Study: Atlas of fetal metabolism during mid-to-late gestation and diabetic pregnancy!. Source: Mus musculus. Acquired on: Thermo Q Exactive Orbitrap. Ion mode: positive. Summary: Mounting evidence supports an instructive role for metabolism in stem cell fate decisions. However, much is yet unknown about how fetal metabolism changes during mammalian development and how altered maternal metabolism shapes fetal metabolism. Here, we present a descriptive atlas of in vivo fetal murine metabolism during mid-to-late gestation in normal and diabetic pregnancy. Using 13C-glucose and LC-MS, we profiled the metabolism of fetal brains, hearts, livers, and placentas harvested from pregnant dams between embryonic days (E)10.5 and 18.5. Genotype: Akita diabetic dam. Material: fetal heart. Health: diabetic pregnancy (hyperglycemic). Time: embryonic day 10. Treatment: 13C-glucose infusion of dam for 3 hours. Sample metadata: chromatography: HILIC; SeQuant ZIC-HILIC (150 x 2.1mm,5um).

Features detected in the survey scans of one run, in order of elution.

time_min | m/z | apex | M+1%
12.63 | 243.937 | 4.5e3 | -
12.63 | 112.051 | 4.3e3 | -
12.63 | 182.029 | 4.3e3 | -
12.69 | 391.961 | 1.9e4 | 26
12.69 | 257.150 | 1.5e4 | -
12.69 | 320.969 | 1.4e4 | -
12.69 | 125.038 | 1.2e4 | -
12.69 | 246.922 | 7.6e3 | -
12.69 | 186.113 | 7.1e3 | -
12.69 | 171.089 | 6.1e3 | -
12.69 | 192.160 | 5.3e3 | -
12.69 | 379.900 | 5.2e3 | -
12.69 | 104.060 | 5.1e3 | -
12.69 | 79.014 | 5.0e3 | -
12.69 | 177.055 | 4.9e3 | -
12.69 | 227.201 | 4.7e3 | -
12.69 | 204.160 | 3.8e3 | -
12.74 | 304.991 | 9.0e3 | -
12.74 | 184.966 | 8.7e3 | -
12.74 | 245.025 | 7.7e3 | -
12.74 | 303.958 | 6.9e3 | -
12.74 | 242.158 | 5.6e3 | -
12.74 | 271.227 | 5.2e3 | -
12.74 | 113.071 | 4.9e3 | -
12.74 | 444.894 | 4.7e3 | -
12.80 | 104.082 | 1.5e4 | -
12.80 | 175.154 | 6.3e3 | -
12.80 | 262.944 | 5.6e3 | -
12.80 | 402.876 | 5.2e3 | -
12.80 | 138.066 | 4.1e3 | -
12.86 | 189.123 | 5.2e3 | -
12.86 | 189.106 | 5.0e3 | -
12.86 | 171.173 | 4.6e3 | -
12.86 | 189.063 | 4.1e3 | -
12.92 | 190.132 | 1.1e4 | -
12.92 | 211.117 | 9.2e3 | -
12.92 | 144.113 | 6.8e3 | -
12.92 | 341.942 | 5.6e3 | -
12.98 | 79.030 | 5.1e3 | -
12.98 | 153.091 | 4.0e3 | -
13.04 | 212.139 | 9.9e3 | -
13.04 | 120.102 | 6.1e3 | -
13.09 | 145.109 | 1.9e4 | -
13.16 | 118.100 | 5.8e3 | -
13.16 | 434.039 | 4.5e3 | -
13.16 | 118.053 | 4.3e3 | -
13.16 | 79.003 | 4.1e3 | -
13.16 | 104.043 | 3.8e3 | -
13.22 | 244.933 | 1.4e4 | -
13.22 | 336.915 | 6.9e3 | -
13.28 | 318.939 | 1.0e4 | -
13.28 | 312.987 | 5.3e3 | -
13.28 | 338.884 | 4.1e3 | -
13.28 | 240.925 | 4.0e3 | -
13.34 | 201.113 | 5.2e3 | -
13.40 | 143.049 | 7.7e3 | -
13.40 | 212.067 | 6.2e3 | -
13.40 | 319.936 | 4.7e3 | -
13.46 | 212.060 | 2.6e4 | -
13.46 | 322.910 | 1.5e4 | -
13.46 | 321.913 | 5.2e3 | -
13.46 | 204.008 | 3.9e3 | -
13.52 | 212.051 | 9.0e3 | -
13.58 | 118.121 | 5.1e3 | -
13.58 | 79.041 | 4.8e3 | -
13.70 | 240.998 | 6.1e3 | -
13.76 | 212.063 | 3.1e4 | -
13.76 | 217.950 | 2.3e4 | -
13.76 | 400.887 | 1.0e4 | -
13.76 | 142.052 | 6.0e3 | -
13.76 | 104.099 | 4.2e3 | -
13.82 | 137.981 | 5.6e3 | -
13.82 | 190.144 | 3.9e3 | -
13.88 | 124.044 | 3.9e3 | -
13.94 | 279.915 | 3.7e4 | -
13.94 | 306.852 | 8.5e3 | -
13.94 | 344.929 | 4.6e3 | -
13.94 | 325.885 | 4.5e3 | -
14.00 | 257.933 | 2.2e5 | -
14.00 | 262.888 | 6.8e4 | -
14.00 | 274.959 | 6.8e4 | -
14.00 | 212.060 | 3.8e4 | -
14.00 | 284.870 | 3.4e4 | -
14.00 | 360.906 | 8.9e3 | -
14.00 | 325.897 | 7.3e3 | -
14.00 | 278.862 | 7.2e3 | -
14.00 | 300.844 | 6.9e3 | -
14.00 | 469.021 | 4.8e3 | -
14.00 | 104.060 | 4.0e3 | -
14.06 | 79.014 | 4.6e3 | -
14.11 | 258.120 | 7.4e4 | 11
14.11 | 212.176 | 3.5e4 | -
14.11 | 380.811 | 4.4e3 | -
14.11 | 221.074 | 4.4e3 | -
14.17 | 139.018 | 1.5e5 | -
14.17 | 337.899 | 1.4e5 | -
14.17 | 354.926 | 9.7e4 | -
14.17 | 359.881 | 3.7e4 | -
14.17 | 342.854 | 3.6e4 | -
14.17 | 212.014 | 2.8e4 | -
14.17 | 364.836 | 2.7e4 | -
14.17 | 416.873 | 9.2e3 | -
14.17 | 400.896 | 8.3e3 | -
14.17 | 386.818 | 7.3e3 | -
14.17 | 405.851 | 6.7e3 | -
14.17 | 331.002 | 3.8e3 | -
14.17 | 225.123 | 3.8e3 | -
14.23 | 284.197 | 1.7e4 | -
14.23 | 157.029 | 1.6e4 | -
14.23 | 143.154 | 4.0e3 | -
14.29 | 197.009 | 1.4e4 | -
14.29 | 370.982 | 8.5e3 | -
14.29 | 198.944 | 6.5e3 | -
14.34 | 277.095 | 4.1e3 | -
14.40 | 250.994 | 1.8e4 | -
14.40 | 331.944 | 4.9e3 | -
14.40 | 223.986 | 4.4e3 | -
14.40 | 437.925 | 4.0e3 | -
14.46 | 274.994 | 1.7e4 | -
14.46 | 346.982 | 1.6e4 | -
14.46 | 280.984 | 7.6e3 | -
14.46 | 453.903 | 5.0e3 | -
14.46 | 185.154 | 3.8e3 | -
14.52 | 351.937 | 1.8e4 | -
14.52 | 275.091 | 1.6e4 | -
14.52 | 291.069 | 1.5e4 | -
14.52 | 290.035 | 1.4e4 | -
14.52 | 378.901 | 1.1e4 | -
14.52 | 432.888 | 5.9e3 | -
14.52 | 256.984 | 5.2e3 | -
14.52 | 225.020 | 4.2e3 | -
14.52 | 284.988 | 4.2e3 | -
14.58 | 174.001 | 1.3e4 | -
14.58 | 251.978 | 1.3e4 | -
14.58 | 240.048 | 1.1e4 | -
14.58 | 116.002 | 7.2e3 | -
14.58 | 269.005 | 6.7e3 | -
14.58 | 403.938 | 4.6e3 | -
14.58 | 419.915 | 4.3e3 | -
14.63 | 141.051 | 5.0e4 | -
14.63 | 212.132 | 2.5e4 | -
14.63 | 239.964 | 1.0e4 | -
14.63 | 233.968 | 9.7e3 | -
14.63 | 247.983 | 6.5e3 | -
14.63 | 212.986 | 5.3e3 | -
14.63 | 144.043 | 4.6e3 | -
14.69 | 257.153 | 3.3e4 | -
14.69 | 198.001 | 2.7e4 | -
14.69 | 434.892 | 2.3e4 | -
14.69 | 304.937 | 1.0e4 | -
14.69 | 417.865 | 9.5e3 | -
14.69 | 277.958 | 7.4e3 | -
14.69 | 257.968 | 6.5e3 | -
14.69 | 497.888 | 5.9e3 | -
14.69 | 260.997 | 5.0e3 | -
14.69 | 311.945 | 4.9e3 | -
14.69 | 223.980 | 4.3e3 | -
14.75 | 158.165 | 1.7e5 | 8
14.75 | 197.017 | 4.1e4 | -
14.75 | 375.938 | 1.4e4 | -
14.75 | 274.057 | 1.4e4 | -
14.75 | 373.945 | 7.5e3 | -
14.75 | 439.848 | 7.0e3 | -
14.75 | 123.007 | 6.0e3 | -
14.75 | 153.958 | 5.3e3 | -
14.75 | 444.803 | 4.4e3 | -
14.75 | 237.001 | 4.2e3 | -
14.81 | 163.033 | 1.6e4 | -
14.81 | 223.955 | 1.4e4 | -
14.81 | 294.025 | 9.5e3 | -
14.81 | 195.975 | 7.0e3 | -
14.81 | 316.991 | 5.8e3 | -
14.81 | 419.893 | 4.0e3 | -
14.81 | 375.925 | 3.9e3 | -
14.87 | 173.017 | 9.5e3 | -
14.93 | 116.082 | 7.3e4 | -
14.93 | 212.064 | 1.9e4 | -
14.93 | 239.932 | 1.5e4 | -
14.93 | 274.944 | 1.2e4 | -
14.93 | 261.946 | 9.2e3 | -
14.93 | 452.881 | 6.1e3 | -
14.93 | 454.870 | 5.6e3 | -
14.93 | 536.863 | 4.5e3 | -
14.93 | 376.891 | 4.3e3 | -
14.93 | 236.898 | 4.0e3 | -
14.93 | 102.013 | 3.8e3 | -
14.99 | 273.960 | 3.2e4 | -
14.99 | 297.961 | 2.2e4 | -
14.99 | 220.925 | 1.9e4 | -
14.99 | 222.921 | 1.3e4 | -
14.99 | 199.997 | 9.6e3 | -
14.99 | 196.967 | 8.3e3 | -
14.99 | 354.036 | 7.8e3 | -
14.99 | 198.906 | 5.6e3 | -
15.05 | 143.040 | 9.8e4 | -
15.05 | 142.948 | 9.7e4 | -
15.05 | 119.040 | 4.6e4 | -
15.05 | 122.007 | 4.5e4 | -
15.05 | 193.095 | 3.4e4 | -
15.05 | 209.069 | 2.3e4 | -
15.05 | 96.958 | 2.1e4 | -
15.05 | 374.903 | 1.7e4 | -
15.05 | 418.893 | 1.5e4 | -
15.05 | 216.048 | 1.1e4 | -
15.05 | 178.903 | 9.9e3 | -
15.05 | 120.024 | 9.5e3 | -
15.05 | 202.069 | 8.5e3 | -
15.05 | 220.920 | 6.5e3 | -
15.05 | 340.029 | 5.8e3 | -
15.05 | 179.011 | 5.7e3 | -
15.05 | 219.930 | 5.6e3 | -
15.05 | 262.907 | 5.0e3 | -
15.05 | 183.975 | 4.2e3 | -
15.05 | 220.178 | 4.2e3 | -
15.05 | 218.936 | 4.1e3 | -
15.10 | 212.010 | 1.2e4 | -
15.10 | 180.904 | 1.2e4 | -
15.10 | 356.006 | 7.4e3 | -
15.10 | 242.907 | 6.9e3 | -
15.10 | 136.946 | 6.7e3 | -
15.10 | 124.004 | 6.1e3 | -
15.10 | 222.946 | 5.5e3 | -
15.10 | 142.939 | 4.9e3 | -
15.10 | 303.903 | 4.4e3 | -
15.16 | 195.983 | 2.1e4 | -
15.16 | 260.912 | 8.6e3 | -
15.16 | 160.902 | 8.0e3 | -
15.16 | 198.962 | 6.4e3 | -
15.16 | 140.959 | 5.7e3 | -
15.16 | 343.895 | 4.8e3 | -
15.16 | 458.886 | 4.7e3 | -
15.16 | 139.112 | 4.1e3 | -
15.16 | 476.853 | 4.0e3 | -
15.22 | 120.973 | 5.8e4 | 13
15.22 | 218.896 | 1.9e4 | -
15.22 | 266.915 | 1.2e4 | -
15.22 | 126.053 | 9.6e3 | -
15.22 | 300.923 | 7.8e3 | -
15.22 | 384.905 | 7.5e3 | -
15.22 | 215.077 | 7.4e3 | -
15.22 | 438.840 | 6.4e3 | -
15.22 | 395.998 | 4.5e3 | -
15.22 | 202.886 | 4.4e3 | -
15.28 | 203.956 | 5.6e4 | -
15.28 | 219.983 | 2.7e4 | -
15.28 | 296.926 | 2.2e4 | -
15.28 | 340.916 | 1.7e4 | -
15.28 | 162.071 | 1.4e4 | -
15.28 | 422.865 | 1.0e4 | -
15.28 | 215.974 | 8.8e3 | -
15.28 | 378.874 | 7.1e3 | -
15.28 | 180.940 | 6.3e3 | -
15.28 | 178.969 | 4.7e3 | -
15.28 | 255.069 | 4.4e3 | -
15.28 | 200.894 | 4.1e3 | -
15.28 | 326.884 | 3.9e3 | -
15.28 | 156.946 | 3.9e3 | -
15.34 | 144.928 | 1.5e5 | -
15.34 | 164.930 | 8.8e4 | -
15.34 | 162.929 | 6.9e4 | -
15.34 | 250.051 | 4.5e4 | -
15.34 | 136.950 | 3.1e4 | -
15.34 | 182.024 | 1.8e4 | -
15.34 | 212.175 | 1.4e4 | -
15.34 | 238.899 | 1.1e4 | -
15.34 | 244.903 | 9.2e3 | -
15.34 | 306.928 | 8.0e3 | -
15.34 | 524.858 | 7.0e3 | -
15.34 | 260.881 | 7.0e3 | -
15.34 | 252.025 | 5.3e3 | -
15.39 | 202.922 | 1.4e5 | -
15.39 | 186.944 | 1.1e5 | 13
15.39 | 226.937 | 8.2e4 | 12
15.39 | 184.920 | 6.7e4 | -
15.39 | 218.949 | 2.8e4 | -
15.39 | 166.046 | 2.4e4 | -
15.39 | 362.898 | 1.6e4 | -
15.39 | 406.887 | 1.6e4 | -
15.39 | 340.041 | 1.4e4 | -
15.39 | 262.938 | 9.4e3 | -
15.39 | 328.910 | 8.8e3 | -
15.39 | 528.830 | 7.5e3 | -
15.39 | 240.919 | 7.1e3 | -
15.39 | 462.858 | 6.5e3 | -
15.39 | 490.870 | 6.2e3 | -
15.39 | 290.911 | 6.2e3 | -
15.39 | 161.999 | 6.0e3 | -
15.39 | 324.860 | 5.3e3 | -
15.39 | 384.880 | 5.0e3 | -
15.39 | 214.939 | 5.0e3 | -
15.39 | 116.107 | 4.3e3 | -
15.45 | 268.893 | 8.6e4 | -
15.45 | 292.908 | 6.7e4 | 11
15.45 | 308.886 | 4.3e4 | -
15.45 | 226.905 | 4.3e4 | -
15.45 | 186.912 | 3.9e4 | -
15.45 | 250.892 | 3.6e4 | -
15.45 | 362.023 | 1.6e4 | -
15.45 | 204.923 | 1.6e4 | -
15.45 | 402.016 | 1.4e4 | -
15.45 | 270.894 | 1.2e4 | -
15.45 | 310.912 | 1.1e4 | -
15.45 | 284.920 | 1.0e4 | -
15.45 | 424.024 | 8.7e3 | -
15.45 | 228.910 | 7.5e3 | -
15.51 | 358.880 | 4.1e4 | -
15.51 | 374.857 | 3.5e4 | -
15.51 | 398.873 | 3.2e4 | -
15.51 | 464.845 | 3.2e4 | -
15.51 | 266.897 | 2.7e4 | -
15.51 | 414.850 | 2.3e4 | -
15.51 | 546.793 | 1.7e4 | -
15.51 | 356.898 | 1.7e4 | -
15.51 | 530.814 | 1.6e4 | -
15.51 | 213.094 | 1.5e4 | -
15.51 | 480.821 | 1.4e4 | -
15.51 | 542.858 | 1.2e4 | -
15.51 | 352.876 | 1.0e4 | -
15.51 | 163.030 | 6.3e3 | -
15.56 | 570.810 | 1.3e4 | -
15.56 | 212.116 | 8.9e3 | -
15.56 | 145.019 | 7.4e3 | -
15.61 | 262.238 | 5.8e3 | -
15.78 | 128.991 | 2.0e5 | -
15.78 | 979.768 | 7.3e4 | -
15.78 | 79.647 | 3.2e4 | -
15.78 | 833.784 | 3.1e4 | -
15.83 | 128.934 | 1.8e5 | -
15.83 | 169.003 | 9.8e4 | -
15.83 | 234.881 | 8.8e4 | -
15.83 | 128.941 | 7.9e4 | -
15.83 | 168.917 | 7.7e4 | -
15.83 | 256.059 | 6.1e4 | -
15.83 | 804.758 | 5.5e4 | -
15.83 | 915.795 | 4.7e4 | -
15.83 | 234.869 | 4.3e4 | -
15.83 | 84.964 | 4.1e4 | -
15.83 | 455.865 | 3.9e4 | -
15.83 | 843.305 | 3.9e4 | -
15.83 | 378.879 | 3.6e4 | -
15.83 | 812.305 | 3.0e4 | -
15.83 | 286.928 | 3.0e4 | -
15.83 | 959.759 | 2.4e4 | -
15.88 | 758.822 | 2.7e5 | -
15.88 | 705.839 | 2.6e5 | 15
15.88 | 590.857 | 2.5e5 | -
15.88 | 862.814 | 2.5e5 | 14
15.88 | 168.889 | 2.4e5 | -
15.88 | 168.969 | 2.2e5 | -
15.88 | 601.848 | 2.1e5 | -
15.88 | 636.794 | 1.9e5 | -
15.88 | 842.804 | 1.9e5 | -
15.88 | 128.974 | 1.8e5 | -
15.88 | 559.857 | 1.7e5 | -
15.88 | 727.821 | 1.6e5 | -
15.88 | 853.795 | 1.3e5 | -
15.88 | 128.947 | 1.3e5 | -
15.88 | 789.822 | 1.3e5 | -
15.88 | 895.786 | 1.1e5 | -
15.88 | 234.955 | 1.0e5 | -
15.88 | 717.332 | 9.8e4 | 136
15.88 | 168.977 | 9.8e4 | -
15.88 | 937.778 | 9.8e4 | -
15.88 | 537.875 | 9.5e4 | -
15.88 | 782.776 | 9.4e4 | -
15.88 | 234.824 | 9.0e4 | -
15.88 | 592.803 | 8.9e4 | -
15.88 | 658.775 | 8.7e4 | -
15.88 | 720.775 | 8.3e4 | -
15.88 | 212.033 | 8.1e4 | -
15.88 | 780.803 | 8.1e4 | -
15.88 | 675.340 | 8.0e4 | -
15.88 | 633.350 | 7.9e4 | -
15.88 | 831.813 | 7.8e4 | -
15.88 | 528.856 | 7.8e4 | -
15.88 | 234.908 | 7.4e4 | -
15.88 | 296.935 | 7.3e4 | -
15.88 | 696.821 | 7.3e4 | -
15.88 | 168.959 | 7.0e4 | -
15.88 | 990.759 | 6.9e4 | -
15.88 | 296.783 | 6.7e4 | -
15.88 | 928.758 | 6.6e4 | -
15.88 | 864.785 | 6.4e4 | -
15.88 | 275.033 | 6.2e4 | -
15.88 | 318.881 | 6.1e4 | -
15.88 | 484.896 | 5.9e4 | -
15.88 | 497.856 | 5.8e4 | -
15.88 | 844.776 | 5.6e4 | -
15.88 | 622.359 | 5.5e4 | 55
15.88 | 665.821 | 5.2e4 | -
15.88 | 77.205 | 5.1e4 | -
15.88 | 623.830 | 5.1e4 | -
15.88 | 927.287 | 5.0e4 | -
15.88 | 127.970 | 5.0e4 | -
15.88 | 234.968 | 4.9e4 | -
15.88 | 274.791 | 4.8e4 | -
15.88 | 664.350 | 4.6e4 | -
15.88 | 206.943 | 4.6e4 | -
15.88 | 379.917 | 4.4e4 | -
15.88 | 854.296 | 4.3e4 | -
